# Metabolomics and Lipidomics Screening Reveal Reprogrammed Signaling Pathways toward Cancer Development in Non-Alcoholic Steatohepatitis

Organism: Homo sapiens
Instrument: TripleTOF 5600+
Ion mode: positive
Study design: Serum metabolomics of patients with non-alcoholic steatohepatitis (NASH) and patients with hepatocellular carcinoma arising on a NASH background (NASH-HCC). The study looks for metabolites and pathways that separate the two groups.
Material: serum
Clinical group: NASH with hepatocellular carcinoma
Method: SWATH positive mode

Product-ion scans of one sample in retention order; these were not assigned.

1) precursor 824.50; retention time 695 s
818.458 27
813.374 12
812.452 17
807.419 26
803.415 16
802.484 15
801.403 25
800.416 18
427.296 13
344.210 21
343.208 100
328.223 23
215.137 20
187.144 13

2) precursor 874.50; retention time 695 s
870.501 29
868.426 47
867.516 31
867.438 47
866.385 41
865.459 41
865.380 31
863.519 42
862.492 100
861.385 29
853.298 29
853.141 34
851.021 31
850.034 28

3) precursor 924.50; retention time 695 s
922.446 61
918.994 77
918.775 98
916.472 93
915.558 58
913.372 98
909.420 58
908.528 82
908.370 85
906.535 61
905.160 60
904.558 100
903.382 79
902.951 58

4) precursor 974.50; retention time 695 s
968.942 68
968.563 78
967.500 69
966.538 96
966.388 69
964.864 100
962.249 84
962.119 80
961.503 71
960.472 96
959.467 84
958.027 69
957.373 69
951.460 89

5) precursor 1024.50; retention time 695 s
1022.385 16
1021.421 15
1020.500 15
1015.452 14
1013.368 13
1012.464 15
1010.195 17
1006.210 20
1005.632 15
703.415 14
427.287 25
344.210 18
343.205 100
328.218 19

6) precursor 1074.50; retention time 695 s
1067.518 44
1063.258 34
1059.291 37
1059.041 47
1058.799 54
1058.533 76
1058.278 100
1058.030 89
1057.778 70
1057.530 41
1054.541 56
1054.295 38
1054.029 36
343.207 34

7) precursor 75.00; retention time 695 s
72.078 3
72.042 5
70.067 9
69.046 24
65.038 5
61.037 17
60.984 4
60.048 4
59.050 100
55.057 3
55.017 4
53.039 3
53.002 11
51.020 3

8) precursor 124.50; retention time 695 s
122.095 24
121.028 16
119.089 10
118.084 100
114.088 15
109.006 10
93.055 12
91.054 14
73.064 23
72.080 26
65.037 17
59.047 24
58.064 66
57.070 12

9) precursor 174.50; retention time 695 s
170.095 42
163.041 47
162.107 51
156.076 35
149.022 100
144.073 37
135.043 62
123.114 42
120.082 53
93.070 53
91.055 49
89.060 46
77.038 58
55.055 40

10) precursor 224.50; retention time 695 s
220.181 45
213.109 22
207.161 36
206.161 25
205.159 100
177.055 19
165.089 24
159.063 40
149.023 72
145.101 19
135.116 23
133.099 20
129.068 20
93.069 32

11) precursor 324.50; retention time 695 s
316.133 27
315.132 100
307.127 34
302.231 35
284.107 23
283.105 88
275.101 29
256.114 15
255.111 94
241.095 49
240.092 19
229.095 33
227.116 15
226.073 15

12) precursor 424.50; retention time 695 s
416.164 14
415.301 34
415.210 12
415.168 15
414.299 100
411.305 14
410.205 16
409.199 20
407.168 13
405.221 23
339.265 13
321.256 15
229.144 19
211.155 14

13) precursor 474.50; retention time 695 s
471.136 28
464.291 30
463.273 31
463.221 26
462.269 84
447.121 25
446.124 42
445.120 86
430.095 35
429.087 60
342.018 25
341.019 100
337.257 31
295.108 27

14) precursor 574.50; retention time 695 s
569.265 12
565.269 19
563.271 15
561.263 17
560.265 17
559.252 16
557.254 22
556.254 54
555.251 100
554.250 56
553.186 13
551.215 13
536.241 11
379.217 11

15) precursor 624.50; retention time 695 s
619.490 11
617.439 13
612.185 16
611.174 26
610.175 42
609.321 17
607.329 17
606.335 38
605.331 100
373.274 12
358.181 11
357.178 34
355.066 29
221.083 12

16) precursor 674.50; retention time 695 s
670.306 29
669.336 29
668.319 28
667.331 100
665.231 25
664.411 24
660.347 22
659.341 30
657.355 27
657.238 24
654.383 19
653.320 21
648.227 20
204.086 20

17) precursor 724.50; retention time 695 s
722.227 19
721.314 16
721.213 50
719.309 18
719.226 18
718.426 15
717.266 15
713.351 25
712.351 28
711.355 100
707.344 19
706.321 15
705.332 17
515.118 15

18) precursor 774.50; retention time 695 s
769.391 13
767.324 12
761.363 17
760.206 16
759.236 12
758.386 17
758.213 17
757.387 20
757.236 12
756.393 34
755.382 100
753.595 11
751.365 15
215.130 22

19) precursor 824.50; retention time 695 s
819.466 14
818.469 34
817.408 15
811.405 17
803.410 14
802.452 27
801.405 21
800.405 29
703.403 13
427.286 17
344.210 26
343.208 100
328.221 22
215.136 25

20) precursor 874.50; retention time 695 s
872.320 39
867.443 46
865.437 39
863.522 39
863.383 41
863.018 44
862.506 100
861.445 74
860.504 47
859.467 45
854.651 40
853.435 47
852.748 50
852.124 57

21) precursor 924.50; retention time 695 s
922.497 51
919.540 37
916.412 46
915.598 37
915.138 43
914.779 46
911.421 72
908.308 42
907.943 37
907.515 44
906.522 100
905.355 37
905.141 45
902.171 40

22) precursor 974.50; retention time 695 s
971.199 95
969.604 78
968.190 84
966.171 81
962.170 84
959.974 84
958.960 81
958.761 100
957.404 84
956.575 89
955.914 72
955.242 81
952.583 97
951.404 95

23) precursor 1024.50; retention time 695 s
1020.528 19
1016.608 16
1012.581 17
1010.910 16
1007.943 23
1006.241 16
1005.988 15
1001.403 25
930.530 20
802.466 23
703.412 19
344.211 16
343.208 100
328.224 19

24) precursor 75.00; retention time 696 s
73.061 5
72.078 11
70.064 25
69.043 9
67.056 6
61.035 23
60.079 5
60.055 8
59.049 100
58.064 8
55.052 10
53.038 8
53.001 29
51.024 8

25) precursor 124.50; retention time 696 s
121.030 18
119.088 14
118.084 100
117.069 14
114.088 22
109.008 15
108.078 16
93.057 13
77.035 14
73.064 24
72.080 17
65.037 27
59.048 44
58.064 63

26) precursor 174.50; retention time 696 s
163.040 71
158.151 48
151.116 54
149.024 100
135.097 70
135.047 95
133.064 54
107.085 51
93.065 55
91.055 47
84.960 51
81.069 50
77.040 49
73.063 41

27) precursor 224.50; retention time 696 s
221.155 18
220.182 38
207.166 26
206.160 28
205.158 100
173.079 18
159.068 27
149.022 60
145.103 21
131.087 17
129.064 25
119.084 18
93.069 19
91.052 20

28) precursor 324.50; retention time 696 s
316.139 23
315.135 100
314.235 15
307.127 31
302.236 33
284.112 22
283.107 99
275.104 27
255.112 69
241.098 59
240.085 17
229.098 29
227.117 12
226.073 12

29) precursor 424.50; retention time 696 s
417.184 13
415.301 26
415.203 15
414.298 100
411.293 18
407.215 14
405.232 18
403.176 13
339.267 23
321.259 14
315.076 19
295.102 13
229.147 15
221.078 16

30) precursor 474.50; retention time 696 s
471.143 36
470.279 29
463.269 55
462.267 100
461.191 24
446.117 26
445.122 64
430.087 28
429.092 38
369.121 33
341.016 72
337.255 24
221.086 26
147.066 23

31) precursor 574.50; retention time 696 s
563.278 9
561.260 8
559.464 8
559.251 14
559.150 9
558.270 8
557.268 16
556.250 39
555.253 100
554.253 49
551.308 15
500.227 9
379.224 9
197.081 9

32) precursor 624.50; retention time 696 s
621.297 12
613.185 14
612.190 18
611.187 22
610.183 58
609.323 26
607.319 18
606.330 54
606.188 13
605.334 100
604.333 14
373.274 16
357.178 36
355.067 29

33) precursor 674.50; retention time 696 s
669.399 50
669.289 43
667.328 100
663.277 44
660.232 39
653.336 48
652.388 47
635.379 42
630.225 46
464.286 49
430.085 46
429.088 85
341.016 49
215.125 38

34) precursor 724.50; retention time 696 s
722.228 34
721.222 54
720.428 30
719.313 22
715.429 20
713.354 37
712.356 32
711.352 100
710.470 25
707.345 23
704.415 27
515.110 21
385.118 34
215.129 22

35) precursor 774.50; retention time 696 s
771.360 11
766.386 14
765.392 12
759.218 16
758.420 13
758.239 14
757.461 16
757.390 18
756.377 38
755.373 100
754.396 18
752.385 13
751.350 29
215.126 12

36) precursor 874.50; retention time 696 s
874.508 51
868.528 42
867.468 43
864.506 32
863.513 42
862.512 100
861.447 45
857.532 30
857.429 33
855.362 45
854.246 46
854.033 50
852.489 37
851.033 59

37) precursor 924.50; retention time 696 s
921.427 52
919.170 50
916.495 57
916.324 43
915.467 43
914.141 44
911.496 45
907.520 88
907.251 56
906.534 100
906.485 48
906.259 46
904.185 55
901.516 52

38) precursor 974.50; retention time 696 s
972.383 77
972.215 65
966.518 87
966.403 72
965.515 70
962.145 91
961.629 65
960.370 62
960.189 75
959.279 67
958.451 81
952.432 100
951.661 62
950.782 81

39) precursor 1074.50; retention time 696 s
1067.519 65
1067.270 51
1064.539 41
1063.518 44
1063.265 40
1059.550 51
1059.036 52
1058.786 67
1058.542 100
1058.282 62
1058.029 81
1057.774 97
1054.045 50
343.210 43

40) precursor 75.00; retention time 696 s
72.079 13
72.050 7
70.065 7
69.041 9
68.047 11
61.034 24
60.081 8
60.051 27
59.048 100
53.037 7
53.001 25

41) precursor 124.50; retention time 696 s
122.093 21
121.030 16
119.084 13
118.086 100
115.060 21
109.009 11
91.053 18
77.038 15
73.064 17
72.079 11
65.038 15
59.072 20
59.048 26
58.064 85

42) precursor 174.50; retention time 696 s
163.037 28
161.097 33
159.091 47
157.081 45
149.025 68
143.086 29
135.044 100
133.069 31
117.068 39
115.056 48
107.051 38
93.070 31
91.057 31
79.055 31

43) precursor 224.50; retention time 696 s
222.107 20
220.177 36
209.072 22
206.164 26
205.158 100
193.085 22
177.054 22
165.093 21
159.063 31
149.022 76
135.114 24
133.095 20
129.067 24
73.063 22

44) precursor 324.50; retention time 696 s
316.136 32
315.135 100
314.235 17
307.129 30
302.233 32
301.140 13
284.111 20
283.109 83
275.103 16
255.115 54
241.098 63
229.098 29
226.075 18
212.098 14

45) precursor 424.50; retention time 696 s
420.319 13
419.194 10
417.176 13
416.301 11
415.310 26
415.189 16
414.299 100
409.181 10
405.220 14
404.202 12
339.269 12
321.266 12
229.144 10
112.897 10

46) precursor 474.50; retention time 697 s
471.132 32
463.262 32
462.271 30
459.173 22
447.119 24
446.123 36
445.119 72
430.092 27
429.091 72
343.019 25
342.024 21
341.020 100
289.185 19
221.087 27

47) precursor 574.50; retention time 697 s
569.274 14
567.306 12
565.214 11
564.313 11
563.293 14
563.186 11
559.471 19
557.257 26
556.265 40
555.257 100
554.255 63
551.230 17
536.209 10
379.226 17

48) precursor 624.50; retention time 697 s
613.187 14
612.186 22
611.190 26
610.192 40
609.347 13
607.327 19
606.332 42
605.337 100
585.327 13
414.303 19
373.276 12
357.182 35
355.076 41
303.173 13

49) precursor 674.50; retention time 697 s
669.307 48
668.337 35
667.338 100
665.274 39
663.296 55
661.348 42
661.242 32
658.370 36
657.333 31
654.414 35
653.334 35
652.239 32
629.219 28
429.089 42

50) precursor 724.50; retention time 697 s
722.208 22
721.210 42
719.312 19
717.347 20
713.334 19
712.355 28
711.355 100
707.342 21
703.268 18
517.124 16
515.108 20
385.119 25
369.141 15
215.127 16

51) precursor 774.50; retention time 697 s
770.652 14
769.326 12
767.226 14
765.267 13
761.230 14
760.232 12
758.224 13
757.383 26
756.389 53
755.373 100
751.365 29
744.443 13
743.441 14
215.127 20

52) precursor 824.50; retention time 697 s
819.443 16
818.456 26
814.411 14
811.391 25
807.380 14
802.450 22
801.402 35
800.413 24
799.429 13
427.289 18
344.216 15
343.207 100
328.222 22
215.138 21

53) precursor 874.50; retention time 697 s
872.365 68
869.426 88
867.451 83
864.417 95
863.506 100
862.496 75
861.367 80
859.629 68
858.443 77
855.387 90
854.466 75
852.811 85
852.497 79
850.418 89

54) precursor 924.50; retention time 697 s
922.433 28
921.995 36
921.494 43
918.446 35
918.243 30
915.407 42
914.819 29
911.493 39
909.510 30
908.531 41
907.533 31
906.525 100
905.477 30
903.455 36

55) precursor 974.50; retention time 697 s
972.481 76
971.723 85
971.368 100
970.552 85
968.485 95
966.373 95
958.465 94
958.367 78
958.209 80
957.770 71
953.415 77
952.412 83
950.524 70
274.088 74

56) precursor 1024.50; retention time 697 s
1020.079 16
1012.619 15
1011.853 14
1010.597 17
1010.380 16
1010.014 14
1007.906 15
1003.015 15
1001.417 14
930.539 15
427.290 17
344.212 15
343.207 100
328.223 22

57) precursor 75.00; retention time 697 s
72.042 5
70.065 9
69.046 22
65.037 5
61.028 23
60.080 12
60.046 11
59.048 100
58.868 8
58.037 20
56.047 5
55.053 5
53.002 16
51.023 8

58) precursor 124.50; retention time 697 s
121.031 22
119.086 28
118.088 100
114.090 10
108.080 9
93.062 11
81.068 9
80.051 16
77.039 13
73.067 9
65.040 15
59.072 17
59.051 20
58.067 52

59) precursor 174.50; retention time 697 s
170.096 26
163.040 27
162.114 38
156.094 23
151.087 22
150.026 23
149.022 100
135.043 31
133.067 29
112.895 26
93.070 20
89.058 23
84.959 45
73.065 26

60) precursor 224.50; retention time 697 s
221.181 20
220.179 31
219.177 16
211.091 23
205.158 100
165.087 17
165.055 20
159.064 22
149.021 66
145.102 14
129.066 15
93.068 20
91.053 16
69.068 19

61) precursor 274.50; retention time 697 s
270.277 4
257.073 5
255.128 3
239.126 4
237.110 3
205.084 10
201.048 3
195.101 15
193.101 3
191.099 4
150.026 11
149.023 100
135.079 4
121.028 4

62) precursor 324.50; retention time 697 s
316.136 19
315.134 92
314.233 17
307.128 18
302.231 40
284.111 25
283.107 100
275.100 20
255.113 56
241.097 91
240.090 16
229.097 32
226.074 24
85.030 17

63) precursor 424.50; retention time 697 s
419.195 11
417.185 17
417.147 11
416.294 10
415.297 38
415.197 24
414.299 100
413.200 12
405.224 20
401.176 11
341.018 10
339.264 23
321.253 15
229.144 18

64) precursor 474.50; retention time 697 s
470.262 26
464.273 26
464.220 27
463.268 58
462.267 100
459.290 29
447.108 29
446.120 46
445.119 81
430.086 31
429.085 69
341.015 76
221.084 33
147.065 30

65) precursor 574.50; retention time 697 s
572.260 13
571.248 13
569.301 11
569.243 11
567.255 10
566.342 10
563.304 15
561.285 10
560.241 12
559.271 14
557.248 13
556.254 50
555.253 100
554.257 45

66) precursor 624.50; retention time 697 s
612.186 27
611.185 41
610.183 55
609.339 25
608.354 18
607.325 13
607.236 18
606.333 51
605.331 100
414.299 31
373.271 13
357.184 26
356.070 13
355.070 38

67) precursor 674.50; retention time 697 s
668.331 73
667.323 100
667.228 48
665.265 64
663.315 45
661.233 45
657.240 63
654.365 47
653.317 53
652.307 41
651.316 49
529.207 59
461.157 49
429.084 54

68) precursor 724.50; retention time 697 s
722.416 22
722.213 25
721.220 73
717.361 32
715.406 20
713.378 24
712.359 38
711.349 100
709.459 30
709.317 20
707.343 30
515.110 29
385.117 34
215.125 18

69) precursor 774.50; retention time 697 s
770.343 12
769.331 10
767.360 12
761.444 17
759.420 11
758.380 10
758.201 13
757.369 21
756.385 47
755.378 100
753.319 14
752.345 25
751.349 16
215.124 12

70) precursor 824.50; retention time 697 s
824.488 16
822.505 15
821.022 13
818.467 19
815.418 15
810.431 17
801.402 38
800.412 22
797.876 13
344.206 24
343.208 100
328.225 30
215.139 21
187.144 16

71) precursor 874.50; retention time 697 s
865.501 37
863.703 35
863.507 81
862.491 100
861.436 66
859.424 31
855.395 49
852.412 32
852.343 36
846.466 37
840.497 37
579.535 36
577.506 31
343.206 32

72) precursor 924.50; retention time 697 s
920.364 47
917.459 63
915.455 50
914.536 44
910.502 60
909.443 42
906.530 100
906.414 43
906.249 42
905.467 42
903.349 42
902.407 58
901.448 42
900.497 51

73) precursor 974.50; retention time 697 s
970.493 63
968.064 59
965.819 98
964.580 76
964.125 58
963.388 63
961.865 59
959.925 73
959.316 58
957.993 100
954.521 87
952.819 77
951.028 58
946.189 73

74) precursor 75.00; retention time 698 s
72.081 2
70.066 8
69.042 16
67.053 2
65.039 6
61.028 17
60.078 3
60.053 15
59.047 100
58.065 7
56.044 4
55.052 11
53.038 6
53.002 14

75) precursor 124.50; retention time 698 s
122.091 18
121.027 19
119.085 13
118.087 100
117.065 17
108.079 21
93.067 13
77.038 15
73.064 25
72.080 13
65.038 20
59.073 18
59.049 61
58.064 30

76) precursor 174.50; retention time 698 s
171.147 49
170.097 39
163.118 33
162.112 100
156.037 34
149.023 86
136.040 50
135.100 40
135.043 74
133.101 41
133.065 47
132.077 56
119.084 36
84.959 50

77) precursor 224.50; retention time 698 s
220.179 29
219.175 24
217.157 37
217.109 32
211.101 33
207.166 28
205.157 92
165.055 36
161.133 23
159.066 29
149.022 100
131.092 27
93.070 30
91.053 26

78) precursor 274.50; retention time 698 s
269.115 3
263.102 3
261.089 3
257.069 4
237.114 7
205.088 6
196.104 3
195.101 19
191.104 4
177.092 4
150.025 12
149.024 100
135.080 5
57.069 3

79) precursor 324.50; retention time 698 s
316.133 19
315.133 85
314.232 15
307.126 14
302.229 39
301.118 17
284.107 18
283.106 100
275.103 14
255.112 56
241.096 80
229.093 30
226.072 21
213.100 16

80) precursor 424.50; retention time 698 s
419.204 10
417.164 14
415.300 32
415.188 20
414.299 100
409.185 11
405.219 12
387.199 9
339.266 13
321.256 12
315.081 10
295.107 10
185.113 23
112.893 9

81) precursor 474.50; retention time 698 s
471.144 33
470.259 30
464.230 31
462.265 72
459.297 29
447.121 43
446.121 26
445.121 100
430.089 27
429.088 62
342.016 29
341.017 90
221.087 31
147.066 40

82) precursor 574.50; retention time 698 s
567.302 16
565.287 18
564.323 16
563.326 11
561.251 21
559.474 13
558.342 11
557.252 22
556.256 36
555.251 100
554.251 58
551.281 12
537.241 12
536.255 17

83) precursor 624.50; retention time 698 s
613.322 13
612.181 20
611.182 33
610.179 57
609.317 14
608.359 17
607.312 19
606.328 31
605.331 100
414.298 34
357.178 32
356.068 13
355.065 37
299.137 13

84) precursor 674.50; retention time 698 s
667.317 100
665.279 29
664.330 31
663.314 32
661.258 30
657.355 33
657.235 29
654.349 39
653.304 26
629.205 29
592.209 37
529.211 28
461.151 28
333.143 31

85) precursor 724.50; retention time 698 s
722.220 48
721.216 100
720.402 38
718.433 22
715.312 31
713.370 38
712.360 59
711.362 91
707.333 36
705.327 22
705.226 27
704.399 25
515.105 26
385.117 22

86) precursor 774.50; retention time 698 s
771.343 16
769.338 21
767.487 14
762.442 17
761.355 15
760.454 16
760.226 22
759.225 16
758.235 19
757.417 18
757.357 21
756.379 47
755.382 100
751.365 19

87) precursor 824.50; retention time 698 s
822.511 40
819.471 24
818.466 39
817.438 25
814.362 26
805.493 18
804.398 18
803.384 18
801.412 23
427.284 20
343.210 100
328.225 20
215.136 21
187.144 18

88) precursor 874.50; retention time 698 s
870.684 46
870.493 55
867.506 41
866.458 56
863.326 44
862.511 100
861.356 85
858.573 56
858.411 50
855.465 45
852.812 58
851.298 39
579.534 39
343.212 42

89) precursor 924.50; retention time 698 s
921.992 30
921.470 39
921.410 41
920.720 33
918.307 36
917.388 37
916.528 36
915.466 33
914.392 33
911.367 30
908.766 30
907.529 55
906.511 100
902.450 31

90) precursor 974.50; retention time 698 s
972.482 70
971.802 68
971.484 100
968.587 60
963.393 69
961.963 67
960.709 51
960.238 51
959.407 64
958.810 48
958.218 55
953.471 88
951.525 55
950.584 74

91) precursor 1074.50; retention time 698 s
1068.791 46
1068.544 53
1068.034 46
1067.790 42
1064.023 43
1063.534 49
1059.049 65
1058.797 62
1058.526 89
1058.282 100
1058.041 70
1057.771 74
1054.532 41
1054.033 39
